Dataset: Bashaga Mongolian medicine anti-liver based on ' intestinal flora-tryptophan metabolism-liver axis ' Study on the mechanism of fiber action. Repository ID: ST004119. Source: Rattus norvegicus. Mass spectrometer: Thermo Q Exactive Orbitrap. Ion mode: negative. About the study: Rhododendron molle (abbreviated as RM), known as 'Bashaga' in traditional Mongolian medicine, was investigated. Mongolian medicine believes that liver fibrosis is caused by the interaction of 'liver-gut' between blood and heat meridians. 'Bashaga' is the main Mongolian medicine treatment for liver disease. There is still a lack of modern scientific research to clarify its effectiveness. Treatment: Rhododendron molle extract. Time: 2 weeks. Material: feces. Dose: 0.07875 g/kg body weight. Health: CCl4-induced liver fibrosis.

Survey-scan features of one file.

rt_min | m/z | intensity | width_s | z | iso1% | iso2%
10.14 | 146.9224 | 7.9e4 | 9 | - | - | -
10.14 | 760.5175 | 5.6e4 | 88 | - | - | -
10.14 | 163.9126 | 5.3e4 | 13 | - | - | -
10.14 | 763.5371 | 4.4e4 | 19 | - | - | -
10.14 | 536.2755 | 4.4e4 | 23 | - | - | -
10.14 | 330.8991 | 3.2e4 | 30 | - | - | -
10.18 | 374.2701 | 3.1e5 | 9 | 1 | 22 | -
10.18 | 607.4579 | 2.9e5 | 13 | 1 | 39 | -
10.18 | 462.1202 | 2.4e5 | 9 | - | - | -
10.18 | 406.1451 | 1.6e5 | 9 | - | - | -
10.18 | 447.3119 | 1.1e5 | 11 | - | - | -
10.18 | 238.8354 | 6.2e4 | 47 | - | - | -
10.18 | 286.8838 | 3.4e4 | 6 | - | - | -
10.22 | 444.3119 | 3.5e5 | 15 | 1 | 28 | -
10.22 | 507.2726 | 2.1e5 | 6 | - | - | -
10.22 | 465.3695 | 2.0e5 | 9 | - | - | -
10.22 | 539.2108 | 1.2e5 | 6 | - | - | -
10.22 | 621.4364 | 7.6e4 | 19 | 1 | 57 | -
10.22 | 382.2962 | 6.9e4 | 15 | - | - | -
10.22 | 535.3094 | 5.3e4 | 26 | - | - | -
10.22 | 487.2725 | 4.9e4 | 17 | - | - | -
10.22 | 564.4368 | 4.5e4 | 11 | - | - | -
10.22 | 509.3299 | 4.3e4 | 24 | - | - | -
10.22 | 129.0545 | 4.1e4 | 17 | - | - | -
10.22 | 198.9333 | 3.8e4 | 38 | - | - | -
10.22 | 332.9319 | 3.7e4 | 9 | - | - | -
10.22 | 200.8508 | 3.2e4 | 92 | - | - | -
10.25 | 339.2151 | 5.9e5 | 9 | 1 | 18 | -
10.25 | 340.2857 | 5.0e5 | 11 | 1 | 27 | -
10.25 | 356.2054 | 3.2e5 | 9 | - | - | -
10.25 | 371.1530 | 2.9e5 | 9 | - | - | -
10.25 | 511.3750 | 2.8e5 | 11 | - | - | -
10.25 | 528.3653 | 2.3e5 | 9 | - | - | -
10.25 | 447.3478 | 1.3e5 | 9 | - | - | -
10.25 | 966.5756 | 1.3e5 | 21 | 1 | 57 | -
10.25 | 459.3485 | 1.3e5 | 13 | - | - | -
10.25 | 407.2029 | 1.2e5 | 9 | - | - | -
10.25 | 426.1713 | 1.2e5 | 9 | - | - | -
10.25 | 354.1503 | 1.2e5 | 9 | - | - | -
10.25 | 609.4734 | 1.1e5 | 13 | - | - | -
10.25 | 393.1375 | 7.5e4 | 11 | - | - | -
10.25 | 202.8568 | 5.8e4 | 15 | - | - | -
10.25 | 467.3187 | 5.0e4 | 19 | - | - | -
10.25 | 265.0565 | 4.5e4 | 38 | - | - | -
10.29 | 453.1949 | 3.5e5 | 9 | - | - | -
10.29 | 370.2210 | 2.0e5 | 9 | - | - | -
10.29 | 457.3323 | 1.7e5 | 9 | - | - | -
10.29 | 184.9151 | 1.5e5 | 71 | - | - | -
10.29 | 410.2732 | 1.2e5 | 9 | - | - | -
10.29 | 421.2182 | 1.1e5 | 9 | - | - | -
10.29 | 340.1709 | 1.1e5 | 6 | - | - | -
10.29 | 440.2108 | 8.3e4 | 13 | - | - | -
10.29 | 368.1657 | 8.1e4 | 9 | - | - | -
10.29 | 174.0011 | 6.2e4 | 49 | - | - | -
10.29 | 254.8517 | 5.0e4 | 30 | - | - | -
10.29 | 629.4392 | 4.4e4 | 32 | - | - | -
10.29 | 384.3567 | 4.3e4 | 28 | - | - | -
10.29 | 235.8437 | 4.2e4 | 38 | - | - | -
10.32 | 473.3271 | 5.4e5 | 9 | - | - | -
10.32 | 256.8461 | 4.1e5 | 51 | - | - | -
10.32 | 399.1842 | 1.8e5 | 9 | - | - | -
10.32 | 221.0814 | 1.3e5 | 77 | - | - | -
10.32 | 174.8863 | 9.4e4 | 47 | - | - | -
10.32 | 342.8726 | 8.5e4 | 11 | - | - | -
10.32 | 338.7609 | 7.2e4 | 13 | - | - | -
10.32 | 223.8405 | 7.1e4 | 36 | - | - | -
10.32 | 274.8854 | 7.1e4 | 17 | - | - | -
10.32 | 415.3218 | 6.0e4 | 13 | - | - | -
10.32 | 494.2974 | 4.0e4 | 36 | - | - | -
10.32 | 157.9698 | 3.9e4 | 53 | - | - | -
10.32 | 195.9050 | 3.2e4 | 28 | - | - | -
10.36 | 112.9843 | 5.6e5 | 131 | - | - | -
10.36 | 453.3950 | 2.7e5 | 45 | 1 | 31 | -
10.36 | 461.3639 | 1.6e5 | 9 | 1 | 36 | -
10.36 | 473.3633 | 1.4e5 | 13 | 1 | 18 | -
10.36 | 461.3276 | 1.1e5 | 19 | - | - | -
10.36 | 540.2183 | 1.1e5 | 6 | - | - | -
10.36 | 325.2173 | 8.7e4 | 6 | - | - | -
10.36 | 257.8564 | 5.4e4 | 21 | - | - | -
10.36 | 539.3367 | 5.1e4 | 11 | - | - | -
10.36 | 285.8414 | 4.5e4 | 15 | - | - | -
10.39 | 118.9256 | 4.6e5 | 30 | - | - | -
10.39 | 325.1324 | 3.0e5 | 9 | - | - | -
10.39 | 339.1267 | 2.9e5 | 9 | - | - | -
10.39 | 412.1044 | 2.4e5 | 9 | - | - | -
10.39 | 346.1008 | 2.4e5 | 13 | - | - | -
10.39 | 463.2828 | 2.2e5 | 9 | - | - | -
10.39 | 427.2154 | 2.0e5 | 13 | - | - | -
10.39 | 347.2260 | 1.9e5 | 49 | 1 | 28 | -
10.39 | 510.2914 | 1.8e5 | 6 | - | - | -
10.39 | 495.0396 | 1.8e5 | 11 | - | - | -
10.39 | 356.1296 | 1.7e5 | 9 | - | - | -
10.39 | 160.9345 | 1.3e5 | 11 | - | - | -
10.39 | 116.9238 | 1.1e5 | 36 | - | - | -
10.39 | 328.0518 | 6.8e4 | 15 | - | - | -
10.39 | 116.8931 | 6.5e4 | 58 | - | - | -
10.39 | 259.9504 | 6.4e4 | 17 | - | - | -
10.39 | 519.0725 | 5.5e4 | 9 | - | - | -
10.39 | 384.1916 | 5.2e4 | 9 | - | - | -
10.39 | 323.2594 | 4.7e4 | 15 | - | - | -
10.39 | 747.3772 | 4.6e4 | 11 | - | - | -
10.43 | 217.8534 | 2.0e5 | 41 | - | - | -
10.43 | 257.8463 | 9.9e4 | 43 | - | - | -
10.43 | 411.2205 | 9.7e4 | 13 | - | - | -
10.43 | 193.0863 | 7.8e4 | 49 | - | - | -
10.43 | 102.9555 | 6.2e4 | 34 | - | - | -
10.43 | 323.8132 | 5.7e4 | 23 | - | - | -
10.43 | 255.9217 | 3.8e4 | 49 | - | - | -
10.46 | 378.3013 | 3.3e5 | 9 | - | - | -
10.46 | 386.2912 | 2.1e5 | 9 | - | - | -
10.46 | 663.3571 | 2.0e5 | 23 | 1 | 38 | -
10.46 | 431.3164 | 1.8e5 | 15 | 1 | 12 | -
10.46 | 475.3427 | 1.5e5 | 9 | - | - | -
10.46 | 439.2475 | 1.4e5 | 26 | - | - | -
10.46 | 715.3900 | 1.2e5 | 11 | - | - | -
10.46 | 333.9381 | 1.2e5 | 34 | - | - | -
10.46 | 214.8588 | 9.4e4 | 36 | - | - | -
10.46 | 218.8522 | 6.5e4 | 19 | - | - | -
10.46 | 363.9869 | 6.4e4 | 9 | - | - | -
10.46 | 316.7788 | 5.6e4 | 21 | - | - | -
10.46 | 788.9734 | 5.2e4 | 38 | - | - | -
10.46 | 176.8834 | 4.4e4 | 23 | - | - | -
10.46 | 469.9129 | 4.1e4 | 17 | - | - | -
10.50 | 267.9279 | 1.6e5 | 56 | - | - | -
10.50 | 116.9307 | 1.4e5 | 36 | - | - | -
10.50 | 366.3013 | 1.1e5 | 13 | - | - | -
10.50 | 511.3093 | 8.5e4 | 19 | - | - | -
10.50 | 295.9226 | 7.1e4 | 19 | - | - | -
10.50 | 116.9607 | 6.7e4 | 39 | - | - | -
10.50 | 306.8231 | 6.1e4 | 23 | - | - | -
10.50 | 359.8629 | 6.1e4 | 36 | - | - | -
10.50 | 180.9996 | 4.1e4 | 21 | - | - | -
10.50 | 117.9310 | 2.9e4 | 49 | - | - | -
10.54 | 327.2328 | 1.6e5 | 6 | - | - | -
10.54 | 419.3170 | 1.5e5 | 6 | - | - | -
10.54 | 512.1352 | 1.3e5 | 11 | - | - | -
10.54 | 447.3478 | 1.0e5 | 13 | - | - | -
10.54 | 443.1531 | 7.6e4 | 6 | - | - | -
10.54 | 497.2571 | 6.6e4 | 17 | - | - | -
10.54 | 631.4897 | 5.7e4 | 41 | - | - | -
10.54 | 584.4891 | 4.9e4 | 23 | - | - | -
10.54 | 238.9314 | 4.8e4 | 32 | - | - | -
10.54 | 207.1020 | 4.7e4 | 17 | - | - | -
10.54 | 282.9407 | 4.3e4 | 26 | - | - | -
10.57 | 417.3010 | 4.8e5 | 6 | - | - | -
10.57 | 397.1683 | 7.6e4 | 15 | - | - | -
10.57 | 614.4996 | 5.3e4 | 8 | - | - | -
10.57 | 294.1824 | 4.3e4 | 38 | - | - | -
10.57 | 286.8838 | 4.3e4 | 21 | - | - | -
10.61 | 388.2858 | 5.0e5 | 8 | - | - | -
10.61 | 475.2518 | 1.6e5 | 13 | 1 | 41 | -
10.61 | 433.3317 | 1.1e5 | 17 | - | - | -
10.61 | 456.2731 | 5.6e4 | 13 | - | - | -
10.61 | 199.9110 | 4.2e4 | 21 | - | - | -
10.64 | 427.2981 | 5.4e5 | 9 | 1 | 28 | 35
10.64 | 355.3216 | 2.2e5 | 23 | 1 | 22 | -
10.64 | 381.1740 | 2.1e5 | 38 | 1 | 28 | -
10.64 | 416.3380 | 1.6e5 | 15 | - | - | -
10.64 | 265.9506 | 1.2e5 | 62 | - | - | -
10.64 | 202.9056 | 9.8e4 | 66 | - | - | -
10.64 | 762.5334 | 9.4e4 | 165 | - | - | -
10.64 | 533.2915 | 8.5e4 | 21 | - | - | -
10.64 | 778.5665 | 7.6e4 | 17 | 1 | 31 | -
10.64 | 304.9372 | 5.5e4 | 26 | - | - | -
10.64 | 254.9885 | 5.3e4 | 58 | - | - | -
10.64 | 251.0923 | 4.6e4 | 19 | - | - | -
10.64 | 450.3006 | 4.5e4 | 9 | - | - | -
10.68 | 355.1581 | 4.9e5 | 38 | 1 | 24 | -
10.68 | 132.8667 | 3.9e5 | 34 | - | - | -
10.68 | 441.2680 | 3.5e5 | 21 | 1 | 29 | -
10.68 | 383.1894 | 2.5e5 | 13 | - | - | -
10.68 | 454.2263 | 2.5e5 | 6 | 1 | 36 | -
10.68 | 284.8411 | 2.1e5 | 43 | - | - | -
10.68 | 589.4470 | 2.0e5 | 47 | - | - | -
10.68 | 116.9237 | 1.6e5 | 17 | - | - | -
10.68 | 351.1478 | 1.5e5 | 17 | - | - | -
10.68 | 438.1201 | 1.1e5 | 17 | - | - | -
10.68 | 198.8637 | 1.0e5 | 41 | - | - | -
10.68 | 321.0434 | 8.5e4 | 15 | - | - | -
10.68 | 212.9104 | 8.0e4 | 21 | - | - | -
10.68 | 422.2888 | 7.1e4 | 15 | - | - | -
10.68 | 332.9319 | 5.6e4 | 23 | - | - | -
10.68 | 213.0148 | 3.4e4 | 38 | - | - | -
10.68 | 364.9816 | 3.2e4 | 26 | - | - | -
10.68 | 533.0520 | 2.8e4 | 23 | - | - | -
10.68 | 236.9493 | 2.8e4 | 34 | - | - | -
10.71 | 163.1109 | 4.8e5 | 6 | - | - | -
10.71 | 429.1947 | 2.8e5 | 9 | - | - | -
10.71 | 471.3477 | 1.2e5 | 6 | - | - | -
10.71 | 157.0108 | 1.1e5 | 55 | - | - | -
10.71 | 253.1444 | 9.2e4 | 103 | - | - | -
10.71 | 279.0094 | 8.0e4 | 41 | - | - | -
10.71 | 369.1735 | 7.6e4 | 21 | - | - | -
10.71 | 116.0241 | 6.3e4 | 13 | - | - | -
10.71 | 532.9258 | 3.2e4 | 30 | - | - | -
10.71 | 724.9085 | 2.8e4 | 17 | - | - | -
10.75 | 426.3014 | 5.5e5 | 9 | - | - | -
10.75 | 493.2938 | 1.7e5 | 56 | - | - | -
10.75 | 323.9091 | 4.9e4 | 34 | - | - | -
10.75 | 138.8589 | 3.0e4 | 22 | - | - | -
10.78 | 118.9256 | 5.1e5 | 19 | - | - | -
10.78 | 352.2855 | 3.2e5 | 15 | - | - | -
10.78 | 488.1358 | 2.7e5 | 13 | 1 | 29 | -
10.78 | 441.3126 | 2.2e5 | 9 | - | - | -
10.78 | 453.3011 | 2.1e5 | 9 | - | - | -
10.78 | 381.2316 | 8.7e4 | 21 | - | - | -
10.78 | 699.3186 | 7.8e4 | 11 | - | - | -
10.78 | 197.9625 | 7.8e4 | 28 | - | - | -
10.78 | 417.2102 | 5.5e4 | 15 | - | - | -
10.78 | 224.8030 | 5.0e4 | 19 | - | - | -
10.82 | 492.2422 | 3.6e5 | 6 | - | - | -
10.82 | 461.3635 | 3.0e5 | 13 | 1 | 38 | -
10.82 | 521.2939 | 2.8e5 | 22 | 1 | 32 | -
10.82 | 401.1635 | 2.5e5 | 11 | - | - | -
10.82 | 419.1531 | 1.0e5 | 9 | - | - | -
10.82 | 465.2310 | 9.5e4 | 13 | - | - | -
10.82 | 136.0253 | 9.4e4 | 19 | - | - | -
10.82 | 370.9445 | 8.8e4 | 60 | - | - | -
10.82 | 590.4501 | 8.7e4 | 39 | - | - | -
10.82 | 355.1478 | 8.4e4 | 13 | - | - | -
10.82 | 381.3375 | 7.8e4 | 17 | - | - | -
10.82 | 185.9680 | 7.7e4 | 28 | - | - | -
10.82 | 505.2992 | 7.6e4 | 21 | - | - | -
10.82 | 561.2880 | 7.0e4 | 6 | - | - | -
10.82 | 507.3141 | 6.7e4 | 15 | - | - | -
10.82 | 553.3195 | 6.6e4 | 30 | - | - | -
10.82 | 235.1006 | 6.1e4 | 13 | - | - | -
10.86 | 129.9746 | 5.5e5 | 118 | - | - | -
10.86 | 339.1479 | 5.1e5 | 6 | - | - | -
10.86 | 285.9669 | 1.9e5 | 19 | - | - | -
10.86 | 160.9345 | 1.6e5 | 19 | - | - | -
10.86 | 116.9315 | 1.5e5 | 73 | - | - | -
10.86 | 412.2232 | 1.5e5 | 15 | - | - | -
10.86 | 431.1925 | 1.4e5 | 19 | - | - | -
10.86 | 473.3633 | 1.2e5 | 24 | - | - | -
10.86 | 441.1948 | 9.5e4 | 15 | - | - | -
10.86 | 346.9968 | 7.6e4 | 11 | - | - | -
10.86 | 477.3245 | 7.1e4 | 6 | - | - | -
10.86 | 465.2675 | 6.9e4 | 17 | - | - | -
10.86 | 306.9190 | 6.6e4 | 15 | - | - | -
10.86 | 429.1586 | 6.5e4 | 17 | - | - | -
10.86 | 566.2763 | 6.2e4 | 19 | - | - | -
10.86 | 539.3044 | 5.2e4 | 28 | - | - | -
10.86 | 757.6299 | 3.7e4 | 17 | - | - | -
10.86 | 585.4159 | 3.0e4 | 11 | - | - | -
10.89 | 116.9238 | 1.9e5 | 56 | - | - | -
10.89 | 615.4947 | 1.0e5 | 19 | - | - | -
10.89 | 401.9251 | 5.4e4 | 15 | - | - | -
10.89 | 483.2423 | 4.7e4 | 11 | - | - | -
10.89 | 445.3318 | 4.7e4 | 30 | - | - | -
10.93 | 455.3168 | 5.2e5 | 9 | - | - | -
10.93 | 195.9968 | 3.1e5 | 51 | - | - | -
10.93 | 115.9151 | 2.5e5 | 28 | - | - | -
10.93 | 180.9721 | 2.4e5 | 17 | - | - | -
10.93 | 329.0280 | 2.1e5 | 19 | - | - | -
10.93 | 353.9543 | 1.6e5 | 30 | - | - | -
10.93 | 659.5570 | 1.5e5 | 15 | - | - | -
10.93 | 427.1790 | 1.3e5 | 11 | - | - | -
10.93 | 180.8392 | 1.3e5 | 39 | - | - | -
10.93 | 514.1510 | 1.2e5 | 9 | - | - | -
10.93 | 495.3145 | 1.1e5 | 39 | - | - | -
10.93 | 479.3589 | 1.1e5 | 11 | - | - | -
10.93 | 115.8867 | 9.8e4 | 19 | - | - | -
10.93 | 116.8940 | 9.2e4 | 17 | - | - | -
10.93 | 263.9851 | 8.9e4 | 17 | - | - | -
10.93 | 587.4306 | 8.9e4 | 13 | - | - | -
10.93 | 137.0094 | 8.2e4 | 22 | - | - | -
10.93 | 377.2729 | 8.2e4 | 15 | - | - | -
10.93 | 286.2468 | 8.0e4 | 11 | - | - | -
10.93 | 115.9134 | 7.9e4 | 37 | - | - | -
10.93 | 303.0303 | 7.3e4 | 19 | - | - | -
10.93 | 496.3170 | 7.1e4 | 11 | - | - | -
10.93 | 331.9727 | 3.4e4 | 17 | - | - | -
10.93 | 273.0385 | 3.0e4 | 19 | - | - | -
10.93 | 492.3437 | 2.9e4 | 77 | - | - | -
10.93 | 153.0044 | 2.9e4 | 26 | - | - | -
10.93 | 331.0246 | 2.7e4 | 24 | - | - | -
10.96 | 411.2207 | 5.8e5 | 15 | - | - | -
10.96 | 398.1316 | 4.9e5 | 9 | - | - | -
10.96 | 383.3166 | 4.0e5 | 9 | 1 | 29 | -
10.96 | 248.9602 | 4.0e5 | 17 | - | - | -
10.96 | 299.2590 | 3.4e5 | 17 | 1 | 25 | -
10.96 | 181.0709 | 3.2e5 | 51 | - | - | -
10.96 | 316.9477 | 3.0e5 | 17 | - | - | -
10.96 | 194.9051 | 2.4e5 | 17 | - | - | -
10.96 | 301.0330 | 2.4e5 | 15 | - | - | -
10.96 | 176.8424 | 2.1e5 | 30 | - | - | -
10.96 | 264.9447 | 2.0e5 | 9 | - | - | -
10.96 | 279.2327 | 1.8e5 | 6 | - | - | -
10.96 | 382.1595 | 1.6e5 | 6 | - | - | -
10.96 | 384.9357 | 1.6e5 | 9 | - | - | -
10.96 | 583.3843 | 1.5e5 | 15 | - | - | -
10.96 | 166.0218 | 1.4e5 | 11 | - | - | -
10.96 | 627.4104 | 1.4e5 | 9 | - | - | -
10.96 | 452.9226 | 1.2e5 | 19 | - | - | -
10.96 | 188.9489 | 1.2e5 | 34 | - | - | -
10.96 | 237.0613 | 1.2e5 | 19 | - | - | -
10.96 | 356.0470 | 1.2e5 | 22 | - | - | -
10.96 | 504.2754 | 1.1e5 | 15 | - | - | -
10.96 | 149.0093 | 1.0e5 | 9 | - | - | -
10.96 | 466.1661 | 1.0e5 | 9 | - | - | -
10.96 | 527.3046 | 9.7e4 | 11 | - | - | -
10.96 | 715.4630 | 9.3e4 | 19 | - | - | -
10.96 | 552.2962 | 9.0e4 | 11 | - | - | -
10.96 | 727.6194 | 4.3e4 | 26 | - | - | -
10.96 | 451.3051 | 3.7e4 | 19 | - | - | -
10.96 | 145.0497 | 3.1e4 | 60 | - | - | -
11.00 | 458.2946 | 4.3e5 | 13 | - | - | -
11.00 | 549.3637 | 3.7e5 | 9 | - | - | -
11.00 | 429.1944 | 3.1e5 | 9 | - | - | -
11.00 | 115.9154 | 3.0e5 | 39 | - | - | -
11.00 | 231.9313 | 1.9e5 | 17 | - | - | -
11.00 | 328.0520 | 1.7e5 | 17 | - | - | -
11.00 | 209.0661 | 1.5e5 | 17 | - | - | -
11.00 | 506.2908 | 1.4e5 | 9 | - | - | -
11.00 | 467.3277 | 1.3e5 | 13 | - | - | -
11.00 | 671.4363 | 1.2e5 | 19 | - | - | -
11.00 | 469.2572 | 1.1e5 | 11 | - | - | -
11.00 | 134.8878 | 7.7e4 | 30 | - | - | -
11.00 | 128.0342 | 4.2e4 | 24 | - | - | -
11.00 | 215.0013 | 3.7e4 | 19 | - | - | -
11.04 | 531.2418 | 5.9e5 | 7 | 1 | 46 | -
11.04 | 475.3791 | 1.9e5 | 7 | - | - | -
11.04 | 457.3170 | 1.7e5 | 13 | 1 | 47 | -
11.04 | 399.1843 | 1.3e5 | 15 | - | - | -
11.04 | 178.8392 | 1.2e5 | 26 | - | - | -
11.04 | 118.8984 | 9.7e4 | 22 | - | - | -
11.04 | 543.3304 | 9.5e4 | 9 | - | - | -
11.04 | 748.9304 | 9.2e4 | 11 | - | - | -
11.04 | 601.4797 | 8.8e4 | 11 | - | - | -
11.04 | 216.9441 | 7.9e4 | 17 | - | - | -
11.04 | 198.9334 | 3.4e4 | 41 | - | - | -
11.04 | 202.9283 | 2.9e4 | 24 | - | - | -
11.07 | 433.3329 | 4.0e5 | 7 | 1 | 37 | -
11.07 | 454.2266 | 2.5e5 | 7 | - | - | -
11.07 | 463.3797 | 1.4e5 | 15 | - | - | -
11.07 | 524.3593 | 1.0e5 | 7 | - | - | -
11.07 | 613.4445 | 8.2e4 | 19 | - | - | -
11.07 | 117.9309 | 2.8e4 | 37 | - | - | -
11.11 | 479.2836 | 8.4e4 | 43 | - | - | -
11.11 | 171.0190 | 5.6e4 | 17 | - | - | -
11.11 | 282.9409 | 5.2e4 | 19 | - | - | -
11.14 | 417.3374 | 4.6e5 | 19 | - | - | -
11.14 | 519.2783 | 7.2e4 | 17 | - | - | -
11.14 | 304.9374 | 5.0e4 | 21 | - | - | -
11.14 | 409.3321 | 3.0e4 | 11 | - | - | -
11.14 | 387.9348 | 2.9e4 | 28 | - | - | -
11.18 | 591.4629 | 4.1e5 | 28 | 1 | 48 | -
11.18 | 467.2835 | 3.8e5 | 30 | 1 | 26 | -
11.18 | 437.2363 | 2.4e5 | 15 | 1 | 32 | -
11.18 | 381.1740 | 1.4e5 | 15 | - | - | -
11.18 | 310.8416 | 1.1e5 | 38 | - | - | -
11.18 | 523.3077 | 1.0e5 | 30 | - | - | -
11.18 | 771.6452 | 7.3e4 | 32 | - | - | -
11.18 | 321.0434 | 5.6e4 | 17 | - | - | -
11.18 | 157.0107 | 5.3e4 | 13 | - | - | -
11.18 | 328.8101 | 5.0e4 | 17 | - | - | -
11.18 | 418.9155 | 5.0e4 | 45 | - | - | -
11.18 | 236.9492 | 4.7e4 | 24 | - | - | -
11.21 | 499.3094 | 2.4e5 | 30 | 1 | 33 | -
11.21 | 350.9281 | 7.4e4 | 19 | - | - | -
11.21 | 214.9530 | 5.8e4 | 8 | - | - | -
11.21 | 117.0181 | 5.1e4 | 26 | - | - | -
11.21 | 100.9244 | 3.1e4 | 37 | - | - | -
11.25 | 222.8403 | 3.1e5 | 37 | - | - | -
11.25 | 367.1581 | 2.6e5 | 9 | - | - | -
11.25 | 549.3645 | 1.1e5 | 9 | - | - | -
11.25 | 121.9428 | 8.8e4 | 66 | - | - | -
11.25 | 561.2882 | 7.9e4 | 6 | - | - | -
11.25 | 295.9226 | 6.4e4 | 30 | - | - | -
11.29 | 313.2386 | 2.8e5 | 9 | - | - | -
11.29 | 490.1513 | 1.4e5 | 7 | - | - | -
11.29 | 643.5265 | 8.7e4 | 13 | - | - | -
11.29 | 543.3351 | 8.2e4 | 11 | - | - | -
11.29 | 700.9073 | 5.4e4 | 28 | - | - | -
11.29 | 357.8899 | 2.9e4 | 15 | - | - | -
11.32 | 517.2624 | 3.3e5 | 17 | - | - | -
11.32 | 284.8413 | 1.5e5 | 32 | - | - | -
11.32 | 480.2417 | 8.3e4 | 15 | - | - | -
11.32 | 128.9273 | 8.1e4 | 26 | - | - | -
11.36 | 417.3375 | 5.4e5 | 11 | 1 | 28 | -
11.36 | 463.3431 | 3.0e5 | 11 | - | - | -
11.36 | 138.8889 | 1.3e5 | 47 | - | - | -
11.36 | 602.2398 | 7.4e4 | 13 | - | - | -
11.36 | 106.0398 | 4.9e4 | 15 | - | - | -
11.39 | 511.3096 | 3.8e5 | 24 | 1 | 29 | -
11.39 | 429.3372 | 6.6e4 | 11 | - | - | -
11.39 | 152.8856 | 5.0e4 | 38 | - | - | -
11.43 | 380.3169 | 3.4e5 | 15 | 1 | 18 | -
11.43 | 468.2420 | 2.9e5 | 11 | - | - | -
11.43 | 669.5099 | 9.4e4 | 9 | - | - | -
11.43 | 174.0011 | 8.2e4 | 30 | - | - | -
11.43 | 269.2121 | 7.1e4 | 6 | - | - | -
11.43 | 271.9790 | 5.5e4 | 11 | - | - | -
11.43 | 408.7909 | 5.3e4 | 13 | - | - | -
11.43 | 220.8458 | 3.8e4 | 26 | - | - | -
11.47 | 314.8787 | 1.4e5 | 13 | - | - | -
11.47 | 323.8132 | 7.3e4 | 17 | - | - | -
11.47 | 223.8405 | 6.9e4 | 32 | - | - | -
11.47 | 195.8102 | 5.1e4 | 15 | - | - | -
